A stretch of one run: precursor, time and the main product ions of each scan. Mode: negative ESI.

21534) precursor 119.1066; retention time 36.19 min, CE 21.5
#mz	Relative
61.9867	1.00
75.0380	0.38
100.9244	0.67

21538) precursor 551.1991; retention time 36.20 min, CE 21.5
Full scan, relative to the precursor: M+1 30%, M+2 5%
#mz	Relative
68.9943	0.11
112.9843	1.00

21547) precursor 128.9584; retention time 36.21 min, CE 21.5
#mz	Relative
55.0140	0.23
61.9870	0.47
85.0279	1.00
99.9244	0.36
101.0232	0.58

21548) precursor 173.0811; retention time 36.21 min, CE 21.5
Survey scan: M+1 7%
#mz	Relative
59.0122	0.10
69.0580	0.03
69.0899	0.03
76.9573	0.05
78.9532	0.05
99.9246	0.06
111.0802	0.51
112.9843	0.15
127.1114	0.05
129.0909	0.04
129.8783	0.05
155.8857	0.05
156.8935	0.10
173.0811	1.00

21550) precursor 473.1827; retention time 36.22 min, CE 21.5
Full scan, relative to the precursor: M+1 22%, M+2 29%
#mz	Relative
68.9944	0.07
70.8951	0.09
70.8996	0.09
112.9843	1.00

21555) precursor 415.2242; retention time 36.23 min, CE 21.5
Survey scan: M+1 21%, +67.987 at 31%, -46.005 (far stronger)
#mz	Relative
112.9839	0.53
113.9873	0.37
212.9103	1.00
213.9118	0.70
241.9146	0.57
242.9153	0.46
298.8477	0.57

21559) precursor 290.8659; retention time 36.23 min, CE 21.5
#mz	Relative
164.8880	0.14
258.8758	1.00

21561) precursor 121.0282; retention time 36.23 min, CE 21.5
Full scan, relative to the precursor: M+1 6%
#mz	Relative
50.6071	0.02
59.1194	0.03
67.3727	0.03
70.1215	0.07
70.1257	0.19
70.5479	0.02
107.7556	0.03
113.6925	0.02
121.0282	1.00

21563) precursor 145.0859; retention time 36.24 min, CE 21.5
#mz	Relative
69.0301	0.79
83.0487	0.28
99.0800	0.12
99.9242	0.05
100.9322	0.36
101.0594	0.31
101.9322	0.05
115.9194	1.00
116.9193	0.11
145.0857	0.26

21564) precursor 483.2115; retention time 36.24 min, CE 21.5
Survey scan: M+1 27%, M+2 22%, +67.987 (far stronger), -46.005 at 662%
#mz	Relative
100.9324	0.27
112.9842	0.87
115.9195	0.32
144.0658	0.12
158.9748	1.00
177.2033	0.13

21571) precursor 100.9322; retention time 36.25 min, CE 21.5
#mz	Relative
99.9244	0.45
100.8725	0.03
100.9246	0.59
100.9322	1.00
100.9447	0.70
100.9660	0.04
101.0229	0.04

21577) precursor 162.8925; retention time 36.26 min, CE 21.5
#mz	Relative
62.9623	0.01
71.0122	0.02
88.0939	0.01
91.0206	0.02
118.9914	0.04
119.0492	0.02
135.0066	0.01
162.8925	1.00

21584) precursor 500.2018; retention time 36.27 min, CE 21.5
#mz	Relative
61.9867	0.20
68.9938	0.08
71.0527	0.05
71.0581	0.23
71.0621	0.13
71.0653	0.06
112.9843	1.00
302.8429	0.07
433.5293	0.06

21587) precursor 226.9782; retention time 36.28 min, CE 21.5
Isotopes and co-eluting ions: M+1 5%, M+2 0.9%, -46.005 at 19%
#mz	Relative
68.9943	0.08
112.9843	1.00

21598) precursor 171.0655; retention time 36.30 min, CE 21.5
#mz	Relative
53.0600	0.06
59.0236	0.05
64.0261	0.06
68.9942	0.15
74.9603	0.37
76.9560	0.54
102.9555	0.07
112.9843	1.00
127.0749	0.55
127.1117	0.09
164.9347	0.05
171.0654	0.39

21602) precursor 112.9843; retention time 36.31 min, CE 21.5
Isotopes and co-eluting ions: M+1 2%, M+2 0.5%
#mz	Relative
68.9943	1.00
112.9842	0.09

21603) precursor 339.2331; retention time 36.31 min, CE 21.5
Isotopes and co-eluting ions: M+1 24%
#mz	Relative
163.1116	0.04
339.2330	1.00

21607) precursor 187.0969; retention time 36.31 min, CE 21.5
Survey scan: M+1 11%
#mz	Relative
70.0535	0.06
70.0578	0.10
99.9246	0.06
100.9324	0.02
112.9846	0.04
115.0384	0.02
115.9196	0.03
116.9269	0.04
125.0599	0.02
125.0959	0.45
126.0994	0.04
129.9349	0.03
142.8970	0.17
143.0705	0.03
143.8980	0.19
158.8920	0.28
159.8929	0.31
169.0864	0.03
187.0970	1.00

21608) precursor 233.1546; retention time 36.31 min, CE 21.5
#mz	Relative
70.0092	0.06
70.0136	0.06
112.9842	0.10
116.9193	0.02
137.0031	0.02
138.9989	0.31
157.8838	0.07
158.8944	0.09
159.8806	0.02
159.8926	0.11
176.9414	0.03
188.9416	0.08
200.8660	0.04
200.9395	0.36
201.8649	0.04
201.9402	0.37
233.1522	1.00

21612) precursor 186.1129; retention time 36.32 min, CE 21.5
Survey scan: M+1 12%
#mz	Relative
112.9842	0.04
125.0959	0.62
142.8970	0.18
158.8922	0.33
169.0862	0.04
186.1128	1.00

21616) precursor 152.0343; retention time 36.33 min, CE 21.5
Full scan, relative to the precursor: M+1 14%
#mz	Relative
71.0557	0.05
71.0599	0.06
71.0632	0.06
108.0435	0.03
122.0360	0.05
139.0845	0.03
152.0342	1.00

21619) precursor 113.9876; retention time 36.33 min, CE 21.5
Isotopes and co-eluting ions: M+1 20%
#mz	Relative
59.0487	0.04
68.9943	1.00
69.9976	0.86
113.9876	0.16

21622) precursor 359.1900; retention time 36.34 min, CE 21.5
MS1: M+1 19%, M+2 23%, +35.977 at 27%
#mz	Relative
82.8985	0.20
91.0205	0.19
112.9842	0.86
118.9966	0.17
233.1652	1.00
245.1653	0.20
246.8915	0.17
265.0554	0.19
295.1828	0.67
359.1874	0.40

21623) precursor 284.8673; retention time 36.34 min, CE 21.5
#mz	Relative
112.9842	0.11
158.8896	0.10
252.8771	1.00

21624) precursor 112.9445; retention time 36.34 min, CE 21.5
#mz	Relative
68.9942	1.00

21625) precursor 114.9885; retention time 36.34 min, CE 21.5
#mz	Relative
59.0488	0.05
68.9942	1.00
71.0122	0.07
71.0487	0.06
97.9300	0.06
99.9244	0.37
114.9886	0.14

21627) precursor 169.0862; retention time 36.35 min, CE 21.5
#mz	Relative
71.0488	0.08
80.9628	0.05
97.0644	0.09
105.0202	0.04
122.0520	0.05
125.0594	0.11
125.0959	1.00
169.0862	0.44

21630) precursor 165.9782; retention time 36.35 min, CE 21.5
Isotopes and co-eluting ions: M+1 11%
#mz	Relative
57.9745	0.02
122.0315	0.02
165.9781	1.00

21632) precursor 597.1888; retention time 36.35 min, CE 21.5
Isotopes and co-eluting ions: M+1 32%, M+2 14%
#mz	Relative
71.0542	0.06
71.0597	0.10
71.0628	0.06
100.9324	0.20
112.9843	0.15
115.9195	0.50
158.9745	1.00
505.4994	0.05

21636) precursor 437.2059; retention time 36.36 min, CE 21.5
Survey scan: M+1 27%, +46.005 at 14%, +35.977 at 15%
#mz	Relative
68.9942	0.10
112.9843	1.00

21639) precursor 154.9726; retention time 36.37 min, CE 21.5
#mz	Relative
58.9900	0.11
60.9856	0.29
68.9942	0.21
112.9842	1.00

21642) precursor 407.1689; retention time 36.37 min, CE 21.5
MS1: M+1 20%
#mz	Relative
68.9486	0.51
68.9529	0.15
68.9941	0.06
112.9843	1.00

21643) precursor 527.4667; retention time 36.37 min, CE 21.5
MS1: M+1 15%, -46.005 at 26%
#mz	Relative
52.0443	0.01
91.0204	0.02
93.0169	0.02
112.9841	0.02
115.9191	0.02
129.9926	0.01
186.9475	0.01
199.8499	0.03
212.9104	0.05
215.9342	0.03
241.9140	0.08
280.9958	0.02
382.3566	0.01
387.2157	0.02
435.4202	0.04
455.1051	0.02
527.4662	1.00

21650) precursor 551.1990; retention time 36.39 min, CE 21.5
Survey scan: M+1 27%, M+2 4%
#mz	Relative
68.9942	0.11
112.9842	1.00

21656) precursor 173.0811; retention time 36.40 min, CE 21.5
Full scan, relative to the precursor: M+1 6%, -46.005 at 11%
#mz	Relative
54.8978	0.03
57.0331	0.04
59.0122	0.11
76.9574	0.07
78.9532	0.06
99.9240	0.03
111.0803	0.47
112.9842	0.16
119.0299	0.03
127.1114	0.05
129.0906	0.06
152.8297	0.03
154.9297	0.03
155.0700	0.03
155.8864	0.05
156.8937	0.07
173.0810	1.00

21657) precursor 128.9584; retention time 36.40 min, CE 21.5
#mz	Relative
85.0281	1.00
101.0227	0.52
107.0847	0.26

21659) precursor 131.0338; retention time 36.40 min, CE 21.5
#mz	Relative
85.0644	0.36
87.0437	1.00
99.9244	0.16
103.0752	0.11
108.9422	0.11
113.9248	0.31
114.0244	0.11
131.0338	0.47

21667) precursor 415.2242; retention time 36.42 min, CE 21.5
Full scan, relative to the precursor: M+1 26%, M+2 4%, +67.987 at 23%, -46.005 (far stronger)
#mz	Relative
112.9841	0.43
212.0748	0.34
212.9110	0.51
213.9108	1.00
241.9105	0.42
263.1260	0.36
302.1464	0.34
315.1836	0.36
328.0720	0.33

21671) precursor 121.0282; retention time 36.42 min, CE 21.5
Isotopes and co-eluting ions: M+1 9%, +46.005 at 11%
#mz	Relative
57.2314	0.02
58.4914	0.02
61.9869	0.04
69.3985	0.31
69.4028	0.10
73.8015	0.03
86.8055	0.02
121.0282	1.00

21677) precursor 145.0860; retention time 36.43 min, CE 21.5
#mz	Relative
69.0484	0.20
69.0526	0.54
83.0488	0.25
99.0801	0.20
99.9241	0.04
100.9322	0.33
101.0594	0.33
115.9194	1.00
116.9197	0.10
116.9270	0.04
145.0858	0.24

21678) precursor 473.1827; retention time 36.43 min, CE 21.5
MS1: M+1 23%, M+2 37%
#mz	Relative
68.9943	0.10
112.9843	1.00

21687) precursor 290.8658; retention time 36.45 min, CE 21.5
#mz	Relative
164.8884	0.15
258.8758	1.00

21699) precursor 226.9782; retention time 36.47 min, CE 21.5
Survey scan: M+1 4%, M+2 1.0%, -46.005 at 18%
#mz	Relative
68.9943	0.07
112.9842	1.00

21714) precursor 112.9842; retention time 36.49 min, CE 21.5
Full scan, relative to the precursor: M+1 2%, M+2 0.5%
#mz	Relative
68.9943	1.00
112.9842	0.10

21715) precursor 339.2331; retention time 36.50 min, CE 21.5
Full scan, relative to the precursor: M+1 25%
#mz	Relative
163.1115	0.04
339.2330	1.00

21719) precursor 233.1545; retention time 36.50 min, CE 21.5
#mz	Relative
112.9844	0.09
120.0798	0.02
138.9989	0.33
157.8840	0.10
158.8842	0.06
158.8930	0.06
158.9302	0.02
159.8930	0.11
176.9420	0.02
188.9421	0.11
200.8651	0.06
200.9395	0.39
201.8641	0.04
201.9404	0.34
233.1554	1.00

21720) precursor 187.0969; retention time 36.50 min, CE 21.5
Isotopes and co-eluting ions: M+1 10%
#mz	Relative
59.0124	0.02
70.0095	0.12
70.0136	0.04
99.9243	0.08
115.9194	0.05
116.9272	0.03
125.0959	0.45
126.0996	0.04
142.8970	0.20
143.0526	0.02
143.0699	0.03
143.8979	0.22
144.9222	0.02
158.8920	0.31
159.8929	0.33
169.0861	0.02
187.0969	1.00

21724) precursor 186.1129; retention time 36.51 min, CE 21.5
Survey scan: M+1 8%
#mz	Relative
112.9842	0.05
125.0959	0.58
126.0989	0.02
142.1238	0.03
142.8966	0.16
158.8920	0.33
186.1127	1.00

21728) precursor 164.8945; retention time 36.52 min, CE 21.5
#mz	Relative
71.0540	0.04
71.0592	0.08
71.0626	0.05
121.0282	0.30
149.0080	0.05
164.8955	1.00

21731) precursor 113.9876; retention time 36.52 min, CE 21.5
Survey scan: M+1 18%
#mz	Relative
59.0487	0.06
68.9943	1.00
69.9976	0.91
113.9877	0.17

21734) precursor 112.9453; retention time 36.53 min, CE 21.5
#mz	Relative
68.9942	1.00

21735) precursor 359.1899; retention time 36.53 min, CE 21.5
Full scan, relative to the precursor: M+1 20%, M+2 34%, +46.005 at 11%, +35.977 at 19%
#mz	Relative
85.9923	0.21
112.9841	0.60
126.9083	0.21
233.1655	1.00
271.0258	0.22
295.1814	0.33
359.1859	0.57

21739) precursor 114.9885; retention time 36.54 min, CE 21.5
#mz	Relative
68.9943	1.00
71.0123	0.06
99.9244	0.24
114.9886	0.09

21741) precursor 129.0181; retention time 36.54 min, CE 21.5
#mz	Relative
61.9869	0.52
85.0280	1.00
101.0230	0.40
110.0932	0.21
129.0181	0.74

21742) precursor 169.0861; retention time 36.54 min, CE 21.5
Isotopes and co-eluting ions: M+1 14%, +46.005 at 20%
#mz	Relative
62.9420	0.04
70.9130	0.16
71.0488	0.07
83.8986	0.04
97.0643	0.10
125.0596	0.12
125.0959	1.00
169.0859	0.55

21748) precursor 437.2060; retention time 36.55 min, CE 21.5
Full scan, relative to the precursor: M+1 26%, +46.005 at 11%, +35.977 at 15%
#mz	Relative
68.9942	0.09
112.9843	1.00

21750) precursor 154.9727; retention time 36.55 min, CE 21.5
#mz	Relative
58.9900	0.13
60.9856	0.29
68.9942	0.20
112.9843	1.00

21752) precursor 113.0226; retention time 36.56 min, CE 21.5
#mz	Relative
68.9943	1.00

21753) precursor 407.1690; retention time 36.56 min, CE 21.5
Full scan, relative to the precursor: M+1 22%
#mz	Relative
68.9941	0.07
70.3698	0.17
70.3739	0.04
112.9842	1.00

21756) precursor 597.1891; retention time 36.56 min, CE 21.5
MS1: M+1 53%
#mz	Relative
70.8798	0.12
100.9323	0.19
112.9841	0.19
115.9193	0.44
158.9745	1.00

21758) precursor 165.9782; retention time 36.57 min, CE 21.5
#mz	Relative
71.0399	0.09
122.0233	0.03
122.0317	0.02
123.0437	0.02
165.9781	1.00

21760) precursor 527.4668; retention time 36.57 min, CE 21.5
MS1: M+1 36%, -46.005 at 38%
#mz	Relative
61.9624	0.01
71.0517	0.01
71.0577	0.05
71.0619	0.03
91.0208	0.02
93.0160	0.01
112.9841	0.04
134.9279	0.01
170.8702	0.01
199.8508	0.02
212.9108	0.05
215.9343	0.02
239.9199	0.01
241.9132	0.07
276.3382	0.01
383.7943	0.02
400.2953	0.01
416.3046	0.01
432.6573	0.01
435.4239	0.02
527.4666	1.00

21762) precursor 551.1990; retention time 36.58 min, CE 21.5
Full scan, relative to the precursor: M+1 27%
#mz	Relative
68.9943	0.11
112.9843	1.00

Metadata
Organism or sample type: Solanum lycopersicum
MS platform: Thermo Q Exactive Plus Orbitrap
Extract: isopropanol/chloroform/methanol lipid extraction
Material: roots
Treatment: control (no waterlogging)
Method: C30 reversed phase, negative mode
Strain: Moneymaker
Project: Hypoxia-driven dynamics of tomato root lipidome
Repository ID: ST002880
